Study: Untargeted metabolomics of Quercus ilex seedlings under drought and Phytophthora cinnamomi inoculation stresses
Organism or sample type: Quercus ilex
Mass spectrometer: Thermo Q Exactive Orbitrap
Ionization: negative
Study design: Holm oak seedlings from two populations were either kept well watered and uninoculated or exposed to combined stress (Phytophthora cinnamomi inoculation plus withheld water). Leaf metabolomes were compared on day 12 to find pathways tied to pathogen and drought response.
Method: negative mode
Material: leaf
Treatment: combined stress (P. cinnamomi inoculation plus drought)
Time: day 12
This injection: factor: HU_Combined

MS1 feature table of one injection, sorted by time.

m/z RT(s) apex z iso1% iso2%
503.1620 29 6.0e6 - - -
192.3161 29 3.8e6 - - -
287.0440 29 3.8e6 - - -
227.0323 29 3.5e6 - - -
189.8082 29 3.3e6 - - -
518.1802 29 3.2e6 - - -
385.0984 29 3.0e6 - - -
451.0868 29 2.8e6 - - -
436.0300 29 2.6e6 - - -
225.0074 29 2.5e6 - - -
695.2240 29 2.4e6 - - -
221.0667 29 2.3e6 - - -
191.4248 29 2.1e6 - - -
362.1142 29 1.4e6 - - -
287.0521 29 1.2e6 - - -
192.3446 29 1.0e6 - - -
91.4606 29 9.1e5 - - -
95.7817 30 6.0e6 - - -
545.1720 30 5.7e6 1 23 -
481.0964 30 5.0e6 - - -
386.7063 30 1.7e6 - - -
127.0400 30 1.6e6 - - -
275.0170 30 1.5e6 - - -
487.1669 30 1.2e6 - - -
606.1972 30 7.5e5 - - -
85.0293 30 6.1e6 - - -
110.9757 30 6.0e6 - - -
337.0772 30 3.9e6 - - -
405.0840 30 3.8e6 - - -
339.0924 30 3.0e6 - - -
353.0726 30 2.3e6 - - -
295.0669 30 2.2e6 - - -
303.0387 30 1.9e6 - - -
219.0146 30 1.8e6 - - -
303.0121 30 1.8e6 - - -
194.9962 30 1.8e6 - - -
72.9928 30 1.8e6 - - -
304.0719 30 1.6e6 - - -
82.9541 30 1.3e6 - - -
501.1459 30 1.1e6 - - -
245.0298 30 1.1e6 - - -
249.0612 30 9.8e5 - - -
93.0344 30 9.0e5 - - -
165.0766 30 6.6e6 - - -
163.0247 30 5.8e6 - - -
305.0686 30 5.0e6 1 20 35
193.0712 30 3.9e6 - - -
211.0818 30 3.1e6 - - -
411.1137 30 2.7e6 - - -
246.0074 30 2.5e6 - - -
331.0668 30 2.3e6 - - -
415.1093 30 2.0e6 - - -
489.1823 30 1.9e6 - - -
189.8049 30 1.8e6 - - -
192.3194 30 1.8e6 - - -
335.1154 30 1.3e6 - - -
239.0229 30 1.1e6 - - -
168.0663 30 1.0e6 - - -
563.1620 30 1.0e6 - - -
195.0328 30 9.8e5 - - -
686.0644 31 6.0e6 2 83 -
783.0680 31 3.1e6 1 43 -
348.0980 31 2.9e6 - - -
175.0246 31 2.8e6 - - -
232.0458 31 2.7e6 - - -
189.0038 31 2.5e6 - - -
209.0128 31 2.5e6 - - -
251.0408 31 2.0e6 - - -
161.0091 31 2.0e6 - - -
134.0472 31 1.7e6 - - -
473.1509 31 1.5e6 - - -
265.0562 31 1.4e6 - - -
259.0572 31 1.1e6 - - -
523.1300 31 1.0e6 - - -
379.0684 31 1.0e6 - - -
487.1302 31 9.9e5 - - -
479.0465 31 8.8e5 - - -
633.0727 31 7.6e5 - - -
202.0357 31 2.4e6 - - -
579.0289 31 2.3e6 1 21 -
320.0665 31 2.3e6 - - -
174.0405 31 1.8e6 - - -
190.0356 31 1.6e6 - - -
351.0739 31 1.3e6 - - -
247.0268 31 1.2e6 - - -
782.0963 31 1.2e6 2 77 -
643.1721 31 1.1e6 - - -
132.2877 31 1.0e6 - - -
233.0301 31 9.7e5 - - -
239.0595 31 9.1e5 - - -
278.9813 31 9.0e5 - - -
133.7453 31 8.7e5 - - -
513.1454 31 4.7e6 1 23 -
91.0036 31 4.5e6 - - -
203.0198 31 4.1e6 - - -
291.0198 31 3.7e6 - - -
141.0193 31 1.6e6 - - -
154.9986 31 1.5e6 - - -
343.0667 31 1.3e6 - - -
497.1301 31 7.4e5 - - -
139.0035 32 1.9e6 - - -
192.3104 32 1.8e6 - - -
189.8143 32 1.8e6 - - -
441.0337 32 1.6e6 - - -
109.0293 32 1.4e6 - - -
181.0173 32 1.2e6 - - -
259.0221 32 9.6e5 - - -
881.0392 32 9.1e5 - - -
306.9974 32 7.9e5 - - -
975.1308 32 7.3e5 - - -
78.9589 32 4.4e6 - - -
127.0035 32 3.8e6 - - -
188.0562 32 1.7e6 - - -
509.1273 32 9.3e5 - - -
132.2920 32 9.3e5 - - -
133.7421 32 9.1e5 - - -
157.0140 32 8.1e5 - - -
191.1131 32 7.8e5 - - -
153.0192 32 3.7e6 - - -
117.0192 32 2.8e6 - - -
303.0025 32 2.6e6 - - -
190.6903 32 1.9e6 - - -
228.9807 32 1.9e6 - - -
132.8016 32 1.1e6 - - -
452.9975 32 1.0e6 - - -
145.0141 32 1.0e6 - - -
649.0682 32 8.9e5 - - -
133.2283 32 8.7e5 - - -
743.1572 32 7.6e5 - - -
170.9934 33 5.3e6 - - -
419.0484 33 3.5e6 - - -
85.0292 33 3.3e6 - - -
321.0131 33 2.1e6 - - -
745.1736 33 1.7e6 1 35 -
291.9818 33 1.5e6 - - -
222.9778 33 1.5e6 - - -
429.0334 33 1.3e6 - - -
647.2038 33 4.1e6 1 33 -
133.0209 33 2.3e6 - - -
123.0086 33 2.0e6 - - -
230.9821 33 1.2e6 - - -
435.1251 33 1.2e6 - - -
133.0244 33 9.1e5 - - -
290.0881 33 7.7e5 - - -
136.8916 33 7.3e5 - - -
645.1882 33 1.9e6 1 29 -
403.0334 33 9.2e5 - - -
171.0297 33 7.2e5 - - -
194.9367 33 4.7e6 - - -
194.9272 33 2.2e6 - - -
238.9935 33 1.0e6 - - -
133.0019 33 7.8e5 - - -
133.0261 33 7.4e5 - - -
304.9819 33 7.2e5 - - -
78.9589 34 5.6e6 - - -
405.1010 34 4.0e6 1 21 -
112.9879 34 3.9e6 - - -
288.9872 34 3.8e6 - - -
224.9261 34 2.1e6 - - -
75.0087 34 2.0e6 - - -
216.9091 34 1.9e6 - - -
216.0511 34 1.7e6 - - -
196.8947 34 6.2e6 - - -
448.0312 34 4.8e6 1 29 -
311.0052 34 4.1e6 - - -
435.9943 34 1.2e6 - - -
216.9186 34 1.2e6 - - -
387.0097 34 7.6e5 - - -
133.0097 34 3.3e6 - - -
112.9817 34 2.0e6 - - -
405.0649 34 7.7e5 - - -
133.0089 35 3.9e6 - - -
112.9813 35 1.9e6 - - -
439.0871 35 1.4e6 - - -
310.9688 35 9.5e5 - - -
347.0592 35 5.9e6 1 16 -
389.9894 35 5.0e6 1 18 -
259.0433 35 2.1e6 - - -
311.0148 35 1.9e6 - - -
292.9234 35 8.5e5 - - -
112.9879 35 4.2e6 - - -
377.9888 35 2.2e6 - - -
314.8956 35 8.3e5 - - -
447.9953 35 7.4e5 - - -
113.0243 36 6.1e6 - - -
142.9749 36 1.8e6 - - -
335.9784 36 9.6e5 - - -
274.0252 36 6.9e6 1 12 42
232.9393 36 4.2e6 - - -
252.9634 36 3.2e6 - - -
347.0230 36 1.4e6 1 15 -
347.0427 36 9.0e5 - - -
377.9526 36 7.8e5 - - -
91.0036 37 6.6e6 - - -
291.0530 37 3.8e6 1 10 -
333.0270 37 1.4e6 - - -
389.9532 37 9.9e5 1 25 -
290.0565 37 9.7e5 - - -
112.9812 38 3.3e6 - - -
210.9624 38 3.8e6 - - -
112.9816 38 3.6e6 - - -
381.8796 38 8.5e5 - - -
252.9730 38 4.3e6 - - -
319.9470 38 2.4e6 1 9 -
201.0016 38 1.9e6 - - -
350.9497 38 1.5e6 - - -
112.8189 38 7.4e5 - - -
231.9310 39 1.8e6 - - -
91.0036 40 6.6e6 - - -
321.0825 40 6.4e6 1 13 3
487.1305 40 1.2e6 1 21 -
353.1087 40 5.2e6 1 15 -
419.0607 40 1.8e6 - - -
283.9025 40 1.2e6 - - -
173.0454 40 6.3e6 1 7 -
128.0352 40 1.8e6 - - -
271.0225 40 1.3e6 - - -
175.0611 41 2.5e6 1 7 -
134.8946 41 1.3e6 - - -
314.9052 41 1.1e6 - - -
365.1085 41 7.8e5 - - -
248.9603 41 7.4e5 - - -
91.0036 42 6.5e6 - - -
323.0981 42 8.8e5 1 16 -
78.9590 43 5.8e6 - - -
281.0877 43 4.3e6 1 12 -
247.0223 43 1.0e6 - - -
643.1724 43 9.0e5 1 28 -
248.0400 43 8.6e5 - - -
134.0471 44 3.0e6 1 5 -
631.0575 45 1.1e6 1 29 -
216.9283 46 3.2e6 - - -
112.9818 46 2.3e6 - - -
98.9738 46 7.3e5 - - -
91.0036 47 6.8e6 - - -
170.9935 47 2.6e6 - - -
261.0379 47 9.7e5 - - -
181.0176 48 1.5e6 - - -
78.9590 48 5.1e6 - - -
241.8920 48 2.9e6 - - -
153.0193 49 3.4e6 - - -
343.1243 49 2.2e6 1 14 -
297.1189 49 1.1e6 1 20 -
395.0959 49 7.4e5 - - -
100.9335 50 3.5e6 - - -
355.0306 50 3.6e6 1 17 -
304.0785 50 3.1e6 1 11 -
167.0210 50 1.6e6 - - -
389.0362 50 1.2e6 1 19 -
353.0149 50 8.4e5 1 15 -
144.9234 50 1.5e6 - - -
337.0776 50 1.3e6 1 19 -
703.1701 50 1.1e6 1 27 -
371.1193 50 1.1e6 1 19 -
381.1036 50 7.9e5 - - -
313.1140 51 2.1e6 1 13 -
159.0298 51 2.6e6 1 8 -
112.9816 52 2.5e6 - - -
479.0468 52 9.4e5 1 22 -
649.0682 52 9.0e5 1 33 -
579.0403 52 8.0e5 - - -
239.0595 52 7.8e5 - - -
673.0896 52 1.2e6 1 29 -
171.0411 52 9.8e5 - - -
129.0193 53 2.3e6 1 7 -
203.0197 53 1.4e6 - - -
283.1034 53 1.4e6 1 15 -
365.1087 53 9.8e5 1 17 -
184.9547 53 9.4e5 - - -
172.0615 53 3.5e6 1 9 -
87.0086 53 2.2e6 - - -
341.9078 53 1.5e6 - - -
289.9367 53 4.3e6 - - -
310.9784 53 2.3e6 - - -
405.0286 53 1.2e6 1 15 -
290.9457 53 1.1e6 - - -
435.9580 53 7.7e5 - - -
112.9819 54 2.5e6 - - -
200.0564 54 1.7e6 1 11 -
259.0071 54 1.2e6 - - -
216.0512 54 1.0e6 - - -
213.0015 54 8.1e5 - - -
130.0508 54 1.0e6 - - -
129.0193 55 1.9e6 - - -
126.9358 55 1.9e6 - - -
128.9329 55 1.3e6 - - -
259.0223 55 1.3e6 - - -
115.0035 55 2.5e6 - - -
275.0385 55 2.2e6 - - -
325.1138 55 8.8e5 - - -
549.0497 56 8.1e5 1 32 -
91.0037 56 6.9e6 - - -
251.0772 56 1.1e6 1 10 -
343.0668 57 4.9e6 1 15 -
133.0505 57 3.1e6 - - -
160.0615 57 2.3e6 - - -
290.0882 57 1.4e6 1 14 -
441.0446 57 1.1e6 1 17 -
168.0665 57 3.9e6 1 9 -
112.9818 57 2.5e6 - - -
247.9940 57 1.4e6 - - -
204.0876 57 9.6e5 - - -
227.9606 57 8.3e5 - - -
226.0122 57 3.9e6 1 5 -
196.0226 57 2.1e6 - - -
171.0299 58 7.9e5 - - -
331.0670 58 3.5e6 1 14 -
305.0665 59 1.5e6 1 16 -
217.0352 59 1.4e6 1 13 -
315.0358 59 9.9e5 1 16 -
173.0818 60 1.6e6 1 8 -
188.0564 60 8.7e5 - - -
330.1194 61 9.0e5 1 14 -
633.1882 61 7.9e5 1 26 -
243.0621 61 3.4e6 1 9 -
341.0389 61 1.4e6 - - -
289.0677 62 2.4e6 - - -
361.0777 62 2.0e6 1 16 -
457.0519 62 1.5e6 2 45 -
616.0524 63 4.3e6 2 63 -
112.9818 63 2.1e6 - - -
187.0248 63 5.3e6 1 9 -
180.0666 63 3.6e6 - - -
248.0540 63 9.2e5 - - -
205.0353 63 2.3e6 1 7 -
185.0065 63 1.6e6 - - -
381.0674 63 9.4e5 1 27 -
214.9963 64 2.2e6 - - -
216.9444 64 9.4e5 - - -
236.9781 64 2.4e6 1 6 -
112.9820 64 2.2e6 - - -
73.0294 64 1.2e6 - - -
319.0669 64 1.1e6 1 18 -
175.0247 64 2.0e6 - - -
257.0279 64 1.0e6 - - -
261.9417 64 8.4e5 - - -
631.0577 65 8.9e5 2 57 -
142.0508 66 2.4e6 1 6 -
165.0556 66 9.1e5 1 9 -
581.0378 66 2.2e6 2 53 -
543.0405 66 1.5e6 2 48 -
142.9750 66 1.5e6 - - -
592.0289 66 8.7e5 2 48 -
112.9817 66 2.0e6 - - -
253.0929 67 5.8e6 1 10 2
633.0734 67 2.3e6 1 32 6
237.0074 67 1.7e6 - - -
167.0349 67 1.1e6 1 10 -
112.9819 68 2.0e6 - - -
283.0071 69 5.6e6 1 10 -
96.9601 69 3.0e6 - - -
185.0091 69 7.3e5 - - -
830.0974 69 7.5e5 - - -
112.9816 70 1.9e6 - - -
609.1250 70 9.8e5 1 32 -
563.1616 71 2.5e6 1 25 7
112.9817 71 2.1e6 - - -
112.9820 71 1.9e6 - - -
694.0629 72 4.1e6 2 71 -
737.2358 72 7.6e5 1 28 -
133.0506 72 6.5e6 - - -
549.0234 73 2.5e6 2 57 -
561.0221 73 3.0e6 2 51 -
599.0198 73 1.8e6 2 53 -
622.4923 73 9.8e5 2 68 -
610.0106 73 1.3e6 2 47 -
528.0346 73 1.1e6 2 36 -
125.0243 74 3.4e6 - - -
170.9935 74 1.2e6 - - -
362.1091 74 7.8e5 1 21 -
645.1883 75 3.4e6 1 30 -
266.9912 75 2.6e6 1 8 -
166.9985 75 1.3e6 1 10 28
466.0283 76 6.5e6 2 41 -
407.0438 76 1.1e6 2 37 -
815.0950 76 1.0e6 1 41 -
205.0353 76 3.6e6 1 8 -
329.0877 76 3.1e6 1 15 -
359.0620 76 9.5e5 1 18 -
200.0565 77 6.6e6 1 8 -
298.0332 77 1.1e6 - - -
231.0274 77 8.3e5 - - -
96.9601 78 2.4e6 - - -
112.9816 78 1.9e6 - - -
746.0449 78 1.7e6 2 64 -
736.0255 78 1.1e6 2 52 -
697.0564 79 3.7e6 2 74 -
664.0703 79 3.5e6 2 78 -
685.0575 79 2.2e6 2 83 -
76.2323 79 2.1e6 - - -
76.2880 79 1.5e6 - - -
76.2314 79 1.4e6 - - -
76.2872 79 1.0e6 - - -
735.5238 79 1.2e6 1 46 13
295.1033 80 6.3e6 1 14 3
103.0400 80 7.3e5 - - -
637.0578 80 2.0e6 2 59 -
393.0806 80 1.2e6 1 12 -
773.0922 81 2.3e6 2 76 -
165.0556 81 1.3e6 1 10 -
